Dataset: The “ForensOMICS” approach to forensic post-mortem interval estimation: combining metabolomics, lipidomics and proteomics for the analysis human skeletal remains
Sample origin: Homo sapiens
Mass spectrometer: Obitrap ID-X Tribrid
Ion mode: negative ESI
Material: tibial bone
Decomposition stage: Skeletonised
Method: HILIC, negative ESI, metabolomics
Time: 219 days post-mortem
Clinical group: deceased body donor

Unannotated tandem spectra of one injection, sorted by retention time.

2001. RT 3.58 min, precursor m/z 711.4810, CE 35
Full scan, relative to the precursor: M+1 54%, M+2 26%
mz 96.9596 abund 8 / mz 136.8793 abund 9 / mz 237.0516 abund 9 / mz 264.9385 abund 7 / mz 302.2567 abund 8 / mz 309.3041 abund 10 / mz 364.2806 abund 8 / mz 432.3613 abund 25 / mz 450.3712 abund 24 / mz 451.2962 abund 8 / mz 488.0121 abund 9 / mz 591.4514 abund 28 / mz 665.5181 abund 25 / mz 675.5092 abund 100 / mz 711.4874 abund 56

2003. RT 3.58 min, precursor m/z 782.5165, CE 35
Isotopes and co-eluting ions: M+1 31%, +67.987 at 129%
mz 96.9689 abund 8 / mz 106.1116 abund 2 / mz 112.8703 abund 3 / mz 114.1254 abund 2 / mz 122.9220 abund 2 / mz 191.8293 abund 4 / mz 315.8919 abund 4 / mz 375.9116 abund 4 / mz 620.4630 abund 49 / mz 754.7073 abund 6 / mz 782.5148 abund 100

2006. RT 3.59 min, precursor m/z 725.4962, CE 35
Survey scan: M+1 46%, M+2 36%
mz 130.0875 abund 10 / mz 168.1145 abund 7 / mz 186.1253 abund 4 / mz 280.2645 abund 3 / mz 312.2662 abund 3 / mz 349.2865 abund 6 / mz 425.2776 abund 5 / mz 432.3605 abund 37 / mz 450.3715 abund 41 / mz 480.3821 abund 14 / mz 689.5248 abund 100 / mz 725.5019 abund 55

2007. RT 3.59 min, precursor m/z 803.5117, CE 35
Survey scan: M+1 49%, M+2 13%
mz 112.9849 abund 100 / mz 137.1367 abund 10 / mz 150.9675 abund 11 / mz 154.1020 abund 12 / mz 181.1612 abund 12 / mz 338.6698 abund 15 / mz 417.9303 abund 15 / mz 512.6747 abund 15 / mz 671.2036 abund 20

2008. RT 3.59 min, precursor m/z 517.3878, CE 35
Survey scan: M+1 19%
mz 78.0445 abund 8 / mz 96.0844 abund 8 / mz 112.9849 abund 40 / mz 164.0470 abund 27 / mz 167.2036 abund 7 / mz 244.8855 abund 12 / mz 251.0911 abund 9 / mz 282.9695 abund 8 / mz 413.3409 abund 22 / mz 485.3618 abund 9 / mz 517.3876 abund 100

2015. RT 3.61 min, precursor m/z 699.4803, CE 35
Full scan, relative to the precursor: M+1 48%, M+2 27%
mz 190.1972 abund 7 / mz 392.0546 abund 7 / mz 420.3605 abund 32 / mz 438.3712 abund 43 / mz 468.3810 abund 18 / mz 485.1306 abund 7 / mz 589.8763 abund 7 / mz 663.5084 abund 100 / mz 699.4861 abund 69

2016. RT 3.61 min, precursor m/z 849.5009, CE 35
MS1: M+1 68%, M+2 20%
mz 99.9249 abund 5 / mz 100.9329 abund 81 / mz 115.9199 abund 52 / mz 158.9745 abund 100 / mz 161.8889 abund 6 / mz 167.8740 abund 8 / mz 173.1326 abund 6 / mz 212.9706 abund 7 / mz 249.8819 abund 7 / mz 326.2824 abund 7 / mz 371.2896 abund 8 / mz 495.6714 abund 7 / mz 505.5512 abund 8 / mz 516.5102 abund 8 / mz 573.4795 abund 8 / mz 673.1588 abund 8

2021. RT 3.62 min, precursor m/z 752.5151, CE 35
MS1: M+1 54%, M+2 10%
mz 92.0150 abund 45 / mz 97.8655 abund 43 / mz 106.9983 abund 46 / mz 126.0166 abund 55 / mz 181.0485 abund 74 / mz 237.1852 abund 72 / mz 245.8632 abund 83 / mz 273.0459 abund 77 / mz 368.2520 abund 80 / mz 412.1516 abund 78 / mz 476.3514 abund 89 / mz 490.2292 abund 82 / mz 558.7855 abund 82 / mz 655.1346 abund 100 / mz 663.5054 abund 96 / mz 715.5341 abund 94 / mz 735.3472 abund 98

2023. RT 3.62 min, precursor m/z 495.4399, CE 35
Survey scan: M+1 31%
mz 77.0567 abund 2 / mz 77.9268 abund 2 / mz 100.8771 abund 2 / mz 112.9848 abund 36 / mz 173.9788 abund 2 / mz 205.7751 abund 2 / mz 214.1951 abund 2 / mz 245.1715 abund 2 / mz 335.0449 abund 2 / mz 368.1421 abund 3 / mz 407.9224 abund 3 / mz 433.4392 abund 37 / mz 473.2586 abund 2 / mz 477.4294 abund 12 / mz 495.4399 abund 100

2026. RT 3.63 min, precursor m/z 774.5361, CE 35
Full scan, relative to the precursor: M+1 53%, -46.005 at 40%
mz 95.9611 abund 6 / mz 101.0945 abund 7 / mz 117.9831 abund 8 / mz 124.9876 abund 8 / mz 130.0866 abund 10 / mz 139.9970 abund 10 / mz 158.9749 abund 14 / mz 217.2492 abund 11 / mz 338.1697 abund 13 / mz 432.3565 abund 30 / mz 450.3681 abund 41 / mz 678.2881 abund 14 / mz 689.5196 abund 100 / mz 728.1485 abund 16

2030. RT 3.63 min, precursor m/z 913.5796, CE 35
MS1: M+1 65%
mz 121.0922 abund 1 / mz 122.1580 abund 1 / mz 122.1625 abund 2 / mz 144.8654 abund 2 / mz 145.8756 abund 2 / mz 168.0361 abund 2 / mz 178.9895 abund 2 / mz 179.9650 abund 2 / mz 257.1529 abund 25 / mz 277.1783 abund 4 / mz 362.8671 abund 2 / mz 394.0242 abund 2 / mz 424.7865 abund 2 / mz 541.3497 abund 3 / mz 545.5101 abund 2 / mz 605.3823 abund 10 / mz 679.1702 abund 3 / mz 913.5791 abund 100

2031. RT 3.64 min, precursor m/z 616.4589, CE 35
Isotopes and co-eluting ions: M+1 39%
mz 80.9646 abund 5 / mz 122.0894 abund 3 / mz 173.0302 abund 2 / mz 308.2582 abund 5 / mz 348.2195 abund 10 / mz 350.2350 abund 19 / mz 375.2361 abund 7 / mz 390.2305 abund 3 / mz 409.9432 abund 2 / mz 426.7135 abund 2 / mz 462.2839 abund 7 / mz 480.2948 abund 48 / mz 554.3148 abund 3 / mz 570.3444 abund 33 / mz 616.4587 abund 100
